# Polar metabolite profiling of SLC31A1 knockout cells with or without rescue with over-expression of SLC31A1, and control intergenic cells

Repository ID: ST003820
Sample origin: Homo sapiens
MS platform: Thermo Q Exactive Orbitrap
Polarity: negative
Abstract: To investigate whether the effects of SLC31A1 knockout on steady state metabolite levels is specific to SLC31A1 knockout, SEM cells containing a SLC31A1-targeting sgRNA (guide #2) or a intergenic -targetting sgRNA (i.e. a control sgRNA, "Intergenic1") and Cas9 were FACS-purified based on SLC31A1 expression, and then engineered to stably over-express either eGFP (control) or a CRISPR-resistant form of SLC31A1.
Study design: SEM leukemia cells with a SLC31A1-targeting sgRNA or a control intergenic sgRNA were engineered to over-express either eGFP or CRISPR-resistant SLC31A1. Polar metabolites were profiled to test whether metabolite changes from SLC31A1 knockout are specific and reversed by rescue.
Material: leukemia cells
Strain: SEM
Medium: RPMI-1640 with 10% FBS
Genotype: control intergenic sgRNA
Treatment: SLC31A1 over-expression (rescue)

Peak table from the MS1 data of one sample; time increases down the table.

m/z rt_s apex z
171.139 474 5.5e5 -
334.058 476 1.4e6 -
206.047 476 1.1e6 -
187.061 476 7.7e5 -
162.041 476 6.7e5 -
166.062 476 5.0e5 -
111.056 476 4.8e5 -
239.003 477 9.9e5 -
322.083 477 6.7e5 -
323.079 477 2.8e6 1
278.056 477 1.8e6 -
247.026 477 1.2e6 -
204.051 477 1.1e6 -
201.040 477 1.1e6 -
316.981 477 8.1e5 -
217.952 477 5.5e5 -
88.004 479 2.2e6 -
76.970 479 2.2e6 -
154.014 479 1.4e6 -
222.062 479 8.0e5 -
321.063 479 5.8e5 1
403.555 479 4.8e5 -
287.052 480 2.4e6 -
236.988 480 8.9e5 -
808.119 480 4.9e5 -
275.021 483 6.6e5 -
218.035 484 1.4e6 -
351.074 484 1.2e6 1
272.883 484 6.2e5 -
344.976 485 7.7e5 -
362.054 485 5.8e5 -
373.069 485 3.1e6 1
329.902 485 7.6e5 1
335.072 485 5.8e5 -
362.986 485 5.4e5 1
304.036 487 2.1e6 -
245.947 487 1.1e6 -
372.073 487 8.6e5 -
266.998 488 7.5e5 -
319.028 488 5.6e5 1
